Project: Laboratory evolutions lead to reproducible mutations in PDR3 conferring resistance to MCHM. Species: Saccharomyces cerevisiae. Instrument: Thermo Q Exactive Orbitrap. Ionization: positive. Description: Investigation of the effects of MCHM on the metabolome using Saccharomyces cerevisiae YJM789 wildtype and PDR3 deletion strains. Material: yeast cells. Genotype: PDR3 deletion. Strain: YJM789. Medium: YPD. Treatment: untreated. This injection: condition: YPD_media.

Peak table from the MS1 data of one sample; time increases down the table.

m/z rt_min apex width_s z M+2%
98.985 1.36 6.2e5 14 - -
130.534 1.36 6.0e5 14 - -
110.522 1.36 5.5e5 7 - -
272.160 1.36 3.6e5 3 - -
114.517 1.36 3.4e5 10 - -
170.533 1.36 3.0e5 5 - -
172.957 1.36 2.5e5 6 - -
213.983 1.36 2.0e5 16 - -
743.292 1.36 1.9e5 7 - -
385.183 1.36 1.7e5 4 - -
279.170 1.37 1.6e6 3 - -
244.177 1.37 8.4e5 4 - -
56.050 1.37 6.6e5 17 - -
115.075 1.37 3.7e5 7 - -
84.045 1.37 1.8e5 18 - -
262.187 1.37 1.5e5 6 - -
319.060 1.39 1.9e6 3 - -
219.207 1.39 1.2e6 3 - -
236.163 1.39 6.5e5 3 - -
274.140 1.39 6.4e5 4 - -
248.174 1.39 4.9e5 4 - -
109.023 1.39 3.9e5 13 - -
191.150 1.39 3.4e5 4 - -
275.258 1.39 1.6e5 16 - -
229.166 1.40 1.9e6 5 - -
306.081 1.40 1.9e6 3 - -
299.160 1.40 6.8e5 3 - -
638.315 1.40 6.7e5 3 - -
177.135 1.40 5.3e5 10 - -
232.143 1.40 5.0e5 6 - -
110.522 1.40 4.9e5 3 - -
221.186 1.40 4.3e5 10 - -
181.096 1.40 2.1e5 8 - -
83.071 1.40 1.6e5 25 - -
325.113 1.41 7.8e5 6 - -
408.198 1.41 7.8e5 3 - -
198.098 1.41 7.2e5 3 - -
322.055 1.41 7.1e5 3 - -
190.108 1.41 6.6e5 2 - -
318.181 1.41 6.3e5 4 - -
158.060 1.41 6.0e5 10 - -
342.239 1.41 5.4e5 6 - -
219.077 1.41 4.0e5 5 - -
159.025 1.41 3.1e5 10 - -
83.050 1.41 2.3e5 17 - -
102.056 1.41 1.8e5 17 - -
145.050 1.43 1.0e6 3 - -
204.087 1.43 9.1e5 6 - -
326.208 1.43 7.3e5 2 - -
85.029 1.43 6.9e5 3 - -
175.087 1.43 6.0e5 6 - -
130.087 1.43 5.0e5 3 - -
127.039 1.43 4.6e5 6 - -
55.055 1.44 5.6e5 2 - -
351.176 1.45 2.4e6 4 1 -
228.122 1.45 2.2e6 3 - -
144.081 1.45 2.0e6 5 - -
77.039 1.45 1.7e6 3 - -
107.050 1.45 1.4e6 3 - -
91.055 1.45 1.3e6 4 - -
75.032 1.45 1.2e6 4 - -
57.022 1.45 1.2e6 2 - -
243.156 1.45 1.2e6 4 - -
174.039 1.45 1.1e6 3 - -
328.223 1.45 1.0e6 4 - -
249.107 1.45 8.0e5 3 - -
253.127 1.45 5.0e5 4 - -
79.055 1.45 4.9e5 3 - -
87.093 1.45 4.0e5 6 - -
74.061 1.47 2.4e6 6 - -
190.013 1.47 2.1e6 3 - -
69.071 1.47 1.9e6 3 - -
58.066 1.47 1.7e6 2 - -
55.055 1.47 8.4e5 2 - -
74.024 1.47 4.6e5 6 - -
125.082 1.47 3.3e5 6 - -
146.060 1.48 1.7e6 5 - -
159.092 1.48 1.2e6 2 - -
130.065 1.48 8.1e5 6 - -
140.082 1.50 1.6e6 6 - -
131.534 1.50 1.4e6 3 - -
209.092 1.50 1.2e6 5 - -
200.069 1.50 1.0e6 2 - -
98.513 1.50 7.3e5 14 - -
181.097 1.50 6.4e5 3 - -
364.342 1.50 5.6e5 3 - -
98.072 1.50 2.7e5 4 - -
312.230 1.50 2.6e5 2 - -
237.124 1.51 1.5e6 3 - -
281.009 1.51 9.9e5 2 - -
279.134 1.51 8.7e5 4 - -
143.082 1.51 6.8e5 3 - -
201.934 1.51 4.9e5 3 - -
159.077 1.51 4.4e5 3 - -
84.912 1.51 3.7e5 6 - -
86.909 1.51 1.9e5 3 - -
60.082 1.51 1.5e5 18 - -
309.932 1.52 2.0e6 2 - -
241.998 1.52 1.8e6 4 - -
176.009 1.52 1.4e6 2 - -
